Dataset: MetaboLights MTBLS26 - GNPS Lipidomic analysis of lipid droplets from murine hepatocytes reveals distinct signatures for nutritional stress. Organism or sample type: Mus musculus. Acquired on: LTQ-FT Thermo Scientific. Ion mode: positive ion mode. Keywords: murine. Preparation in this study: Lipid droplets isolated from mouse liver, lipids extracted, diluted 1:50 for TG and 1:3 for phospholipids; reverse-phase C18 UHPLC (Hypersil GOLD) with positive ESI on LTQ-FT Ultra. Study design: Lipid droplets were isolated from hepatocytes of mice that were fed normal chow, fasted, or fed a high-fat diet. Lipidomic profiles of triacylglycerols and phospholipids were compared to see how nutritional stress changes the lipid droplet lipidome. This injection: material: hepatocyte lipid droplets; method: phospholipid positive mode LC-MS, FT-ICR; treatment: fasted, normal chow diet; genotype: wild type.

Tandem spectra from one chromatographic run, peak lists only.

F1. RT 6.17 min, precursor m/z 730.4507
m/e	Relative intensity
177.2255	825
184.1967	2416
309.3565	995
343.0784	908
371.2294	369
394.2370	473
420.3719	892
433.4546	205
449.5002	389
473.3673	778
484.8621	457
492.5018	416
503.1740	1615
503.7273	251
515.2534	1154
589.1818	206
590.3201	768
597.1295	420
606.1997	1175
647.9564	462
655.7849	483
660.0000	287
662.4672	940
669.1805	932
671.3420	1391
672.4546	233
695.3818	1693
696.5969	611
712.5944	4340
713.4095	9999

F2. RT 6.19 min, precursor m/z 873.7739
m/e	Relative intensity
573.5316	721
574.5339	808
575.4001	1135
576.4869	1855
599.4353	572
600.4650	1800
601.4915	280
602.5641	358
732.3325	301
757.4920	624
838.2990	803
855.5446	451
856.5854	9999

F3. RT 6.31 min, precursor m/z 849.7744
m/e	Relative intensity
313.3202	381
549.3831	1294
550.4335	2247
551.4354	2106
552.4788	3005
575.4351	4975
576.4248	9999
577.4472	1293
578.5593	2076
604.6151	240
831.2628	248
832.1763	676
832.7910	643

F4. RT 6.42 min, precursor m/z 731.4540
m/e	Relative intensity
184.1848	1761
323.2727	648
377.2252	1081
409.2247	1053
427.3588	6454
449.4133	9999
465.2245	1167
474.1635	3176
475.2260	1510
488.1407	1369
521.8182	693
537.0000	578
546.6852	1490
558.5908	1525
573.4106	1237
575.4545	491
577.2728	532
587.9990	2595
594.9110	1756
595.5059	1219
600.8182	657
616.5054	1577
646.1412	1179
647.0909	593
653.3636	491
663.5652	3435
672.7823	1278
685.6864	1263
705.1780	3379
713.3282	6723
714.6407	2546
722.3636	554

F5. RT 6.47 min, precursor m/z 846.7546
m/e	Relative intensity
547.4518	2812
548.4601	348
549.3466	5590
551.3949	401
573.4340	9999
575.4307	8124
577.4816	1006
601.4440	2915
603.6382	416
758.5231	217
778.0811	464
787.5339	417
811.6968	1622
828.5289	346
829.6151	7211

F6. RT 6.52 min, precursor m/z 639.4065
m/e	Relative intensity
339.1348	278
341.2599	1138
365.2253	325
453.3114	1579
454.2805	9999
603.5254	307
621.6146	312

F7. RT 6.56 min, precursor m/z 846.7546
m/e	Relative intensity
263.2879	230
313.2928	433
547.4307	2780
549.4508	6230
551.4363	497
572.7911	432
573.3846	9999
575.3749	9516
577.4513	1411
600.4647	363
601.4681	2407
603.4922	525
758.3957	298
787.4323	362
811.6633	1396
829.5564	6982

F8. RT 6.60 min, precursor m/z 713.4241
m/e	Relative intensity
211.2318	407
413.4839	1466
439.3951	9999
440.4299	3906
467.5499	1532
470.0364	330
512.1372	335
551.4951	3396
589.6368	565
631.5393	644
645.4147	1156
675.8615	273
695.5997	372

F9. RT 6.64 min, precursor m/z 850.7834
m/e	Relative intensity
550.4883	281
551.4282	4087
552.4860	651
553.4748	732
575.4839	517
576.4523	1964
577.4366	9999
578.5406	403
579.5168	434
833.5438	1279

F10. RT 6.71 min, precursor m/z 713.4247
m/e	Relative intensity
396.1302	267
411.0429	489
439.2780	9999
440.3340	2705
467.4679	746
468.0497	427
515.2288	345
551.4990	330
570.8627	254
576.9908	671
644.9486	2580
645.5350	1155
650.3287	318
655.2224	287
695.3674	727

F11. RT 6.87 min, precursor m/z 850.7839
m/e	Relative intensity
549.4126	213
551.3835	4077
552.4448	914
553.4933	455
575.4214	224
576.4973	2012
577.4102	9999
578.5460	334
579.5196	386
833.5989	1166

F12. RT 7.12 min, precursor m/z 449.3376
m/e	Relative intensity
147.0909	317
148.8605	748
167.0000	345
215.2727	344
221.0909	341
236.1946	2448
239.1440	1310
245.0000	414
265.1409	835
301.3222	2602
313.1612	1390
337.1349	1330
361.0909	409
367.2727	343
380.8422	4863
388.8929	2010
401.1345	724
404.3206	887
405.9594	870
420.4901	2137
421.2238	1176
431.3604	9999
432.5042	942

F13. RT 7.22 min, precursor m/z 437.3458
m/e	Relative intensity
217.1702	221
365.2366	266
380.1003	248
381.1945	1139
391.0408	1626
391.9501	9999

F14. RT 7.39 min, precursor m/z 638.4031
m/e	Relative intensity
184.0751	1841
185.0218	372
341.2576	520
365.3248	234
439.2907	893
453.3261	9999
580.0582	2307
603.4941	223

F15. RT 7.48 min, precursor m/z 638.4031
m/e	Relative intensity
184.0251	6669
185.0464	1750
186.1206	299
341.2535	569
365.2008	200
438.2512	275
439.2665	934
452.8270	434
453.3376	9999
580.0026	2234
602.4164	476
620.5300	485

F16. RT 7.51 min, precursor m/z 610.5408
m/e	Relative intensity
221.0581	256
267.0431	830
281.1312	635
311.2883	240
313.2204	3628
337.2312	1577
338.9128	268
355.0173	9999
356.1737	227
370.9878	406
449.5084	241
575.4011	3784
592.3539	533
593.2452	1423

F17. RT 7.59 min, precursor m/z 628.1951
m/e	Relative intensity
186.0365	386
187.0910	495
207.0816	1994
223.1413	6240
275.1724	617
296.9471	460
341.2253	1025
353.2266	784
354.2366	406
355.0560	7895
357.1367	404
370.9484	9999
383.0733	441
388.4631	595
415.3231	359
427.1967	752
439.3254	1362
440.4166	405
444.9284	5141
452.6751	337
453.4646	876
466.3296	922
467.3152	2284
530.5008	388
543.9575	325
560.2773	615
584.3629	536
591.8962	664
592.6257	7157
595.5922	337
596.5833	993
597.6186	799
598.5875	315
609.4987	1128
610.3483	4108
611.1160	2053

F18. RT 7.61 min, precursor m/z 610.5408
m/e	Relative intensity
221.1623	376
266.9984	762
281.0959	454
311.2861	356
313.3052	3344
337.1832	2164
339.2542	304
354.9792	9999
356.2479	278
370.9421	1025
486.4749	481
491.3940	218
575.4091	3510
576.9334	327
592.5518	460
593.3763	1496

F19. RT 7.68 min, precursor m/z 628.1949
m/e	Relative intensity
207.0355	1631
223.1598	4052
287.3112	352
327.1809	1316
328.3116	1649
346.8621	407
353.2702	861
354.7375	2367
355.2876	9228
370.8415	9999
382.2273	413
406.2259	1769
409.4532	649
428.1461	1359
439.2643	594
445.1454	3093
453.5483	1378
465.4545	776
466.4336	1315
467.4002	3056
551.3191	451
557.2297	315
559.9594	348
569.8159	700
581.3234	401
583.4246	864
592.5470	7197
595.3732	1209
596.4111	415
597.4697	1625
598.5059	1579
599.5913	306
608.5964	432
609.4421	2671
610.3343	7026
611.3785	1805

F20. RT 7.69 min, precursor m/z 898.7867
m/e	Relative intensity
339.2150	225
577.4000	550
599.4556	4189
601.3892	5986
603.4648	319
812.2709	226
863.7866	1174
881.5959	9999

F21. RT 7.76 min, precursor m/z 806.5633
m/e	Relative intensity
264.3097	1302
464.3835	4619
479.5529	231
481.9617	1161
482.5841	283
507.3925	1225
533.2448	265
626.3895	381
644.0659	568
738.1964	273
747.1041	224
763.4109	215
770.6573	465
788.3948	9999
788.9340	617
789.4835	476

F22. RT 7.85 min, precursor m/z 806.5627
m/e	Relative intensity
184.0592	637
446.4320	231
464.2635	5209
481.9427	2057
507.3844	983
509.3383	854
626.3514	311
670.4312	376
788.3445	9999
788.8962	1422

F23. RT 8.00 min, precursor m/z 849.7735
m/e	Relative intensity
549.4856	1731
550.4492	1953
551.3978	2395
552.3993	3967
575.3994	5659
576.4448	9999
577.4860	1256
578.5009	2446
603.5054	317
604.4926	402
832.3864	1155

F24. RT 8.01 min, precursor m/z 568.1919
m/e	Relative intensity
355.3286	802
368.4082	950
369.3197	216
371.0131	2990
392.8204	394
421.3086	427
431.1909	325
435.3282	225
436.3195	251
453.3050	350
518.7444	9999
519.2728	499
523.4146	242
533.3127	901
538.1447	208
549.4118	1116
550.3862	1147
551.0932	206

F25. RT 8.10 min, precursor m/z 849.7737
m/e	Relative intensity
245.1985	207
549.4481	1166
550.4091	2416
551.3886	2352
552.5327	2756
575.3889	4116
576.4516	9999
577.5230	1290
578.4533	1997
603.7162	203
604.5624	452
832.5669	1688

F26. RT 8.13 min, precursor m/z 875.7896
m/e	Relative intensity
575.4303	2702
576.4925	4377
577.4205	1972
578.4516	3200
601.4523	3911
602.4908	6420
604.4392	242
840.5828	1048
858.5751	9999

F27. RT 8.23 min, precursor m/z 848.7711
m/e	Relative intensity
313.3026	215
549.3621	2126
550.1619	236
551.3790	3049
574.6035	521
575.4109	9999
576.4553	298
577.4388	2345
603.4970	397
831.5288	882

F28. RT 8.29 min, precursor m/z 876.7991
m/e	Relative intensity
575.5076	796
576.5643	2064
577.4719	9999
578.5394	711
579.4178	2302
601.5196	275
602.4332	1468
603.4736	7841
841.5796	367
859.6182	5190

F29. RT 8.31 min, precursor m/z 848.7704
m/e	Relative intensity
313.3401	209
549.3881	1981
551.3846	3344
574.6844	828
575.4398	9999
576.4599	253
577.4466	2210
603.5126	309
830.7787	296
831.6970	781

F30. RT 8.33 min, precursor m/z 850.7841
m/e	Relative intensity
549.5385	335
550.3784	362
551.4341	3603
552.6036	622
553.5889	436
575.4265	743
576.5142	1946
577.4172	9999
578.4886	435
579.5238	536
782.1296	219
833.5024	1529

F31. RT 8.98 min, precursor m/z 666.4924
m/e	Relative intensity
179.2256	334
181.2272	288
263.3121	259
333.0929	714
349.1289	586
363.3400	813
367.2860	6817
369.2916	3637
391.2201	257
393.2980	3578
421.2670	532
423.6772	287
425.2234	596
446.4193	252
451.3160	749
477.1355	274
486.3530	9999
487.4992	1842
491.3879	1737
504.5098	5104
507.5890	220
519.6760	258
521.2252	259
546.5583	470
547.4111	1039
549.4965	253
575.5798	1978
577.5910	320
597.9062	368
598.7191	516
602.8665	730
603.4669	918
621.4717	1065
631.3446	1926
648.4481	5511
649.3791	3099

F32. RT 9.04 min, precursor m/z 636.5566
m/e	Relative intensity
184.0861	9911
299.0554	236
337.2405	2068
339.2888	1817
365.0410	521
409.4915	262
453.9561	206
568.9207	674
573.3452	531
575.5981	266
592.7301	326
600.7305	351
601.4401	9999
618.3282	839
619.4042	9755

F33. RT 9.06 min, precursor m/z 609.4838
m/e	Relative intensity
184.2333	1251
297.2128	496
310.1818	202
313.1810	909
314.3110	525
355.1839	2477
437.4153	586
439.4546	234
468.5042	633
472.9870	1700
540.8578	2425
574.6295	1858
577.2728	206
579.5128	1858
582.6266	1004
590.9794	2221
591.5897	9999
592.3821	3039

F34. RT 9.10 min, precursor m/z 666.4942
m/e	Relative intensity
167.1300	336
191.0833	604
218.9948	468
325.1421	315
347.0841	704
349.1461	910
367.2571	9423
369.2050	8902
393.4219	4175
395.3677	1105
421.3258	577
439.4058	312
453.1300	271
463.1387	269
467.0517	368
477.2119	1626
486.4027	9999
491.4070	2129
504.4497	4613
505.4733	689
519.6194	569
521.7281	403
526.2331	303
546.9037	436
547.5355	1496
558.8083	354
575.3643	745
578.7204	888
597.7273	386
603.2377	1345
606.8707	414
621.1375	295
631.5823	1952
648.5102	5039
649.3019	2458
649.8671	1379

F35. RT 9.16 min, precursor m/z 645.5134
m/e	Relative intensity
331.3703	374
363.0480	213
391.3737	457
431.1862	740
447.3222	1931
448.1389	232
464.4062	463
465.4222	1031
477.1964	423
483.3681	1244
509.0130	440
543.4994	252
576.5601	1708
599.4088	225
610.5887	243
627.4937	9999

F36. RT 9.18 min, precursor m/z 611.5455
m/e	Relative intensity
221.2181	512
267.0984	554
267.9199	874
271.1055	301
281.1838	731
282.0056	748
311.1162	361
313.3060	1048
314.2636	919
329.1702	396
337.2466	363
338.1812	279
340.1882	225
354.9783	6533
356.0100	9999
371.1797	502
372.0841	263
503.6541	247
543.8232	200
576.5329	1645
578.0358	803
593.6528	1396
594.5203	666

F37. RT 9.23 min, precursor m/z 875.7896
m/e	Relative intensity
574.2780	366
575.4246	3652
576.4247	5615
577.4677	3003
578.4525	5463
601.4681	4587
602.4586	9164
603.5282	299
604.5787	606
840.6820	1714
858.5225	9999
859.0603	1205

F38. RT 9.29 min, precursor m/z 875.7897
m/e	Relative intensity
575.4581	2934
576.4598	5268
577.4647	1783
578.4612	4074
601.5002	3903
602.4291	7065
604.4899	446
840.6653	1784
857.7034	334
858.5441	9999

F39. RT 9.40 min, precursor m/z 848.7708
m/e	Relative intensity
313.1577	243
549.3898	2135
551.4297	3296
574.4374	278
575.3876	9999
576.3320	248
577.4481	2218
603.6097	541
831.5685	1470

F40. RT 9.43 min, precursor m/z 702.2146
m/e	Relative intensity
184.1410	9999
282.7820	285
296.8439	965
355.2565	580
371.1441	1000
426.4927	308
428.9611	1708
444.9617	2981
469.5021	216
474.0537	252
633.8666	633
666.4576	909
667.0863	460
685.2114	968
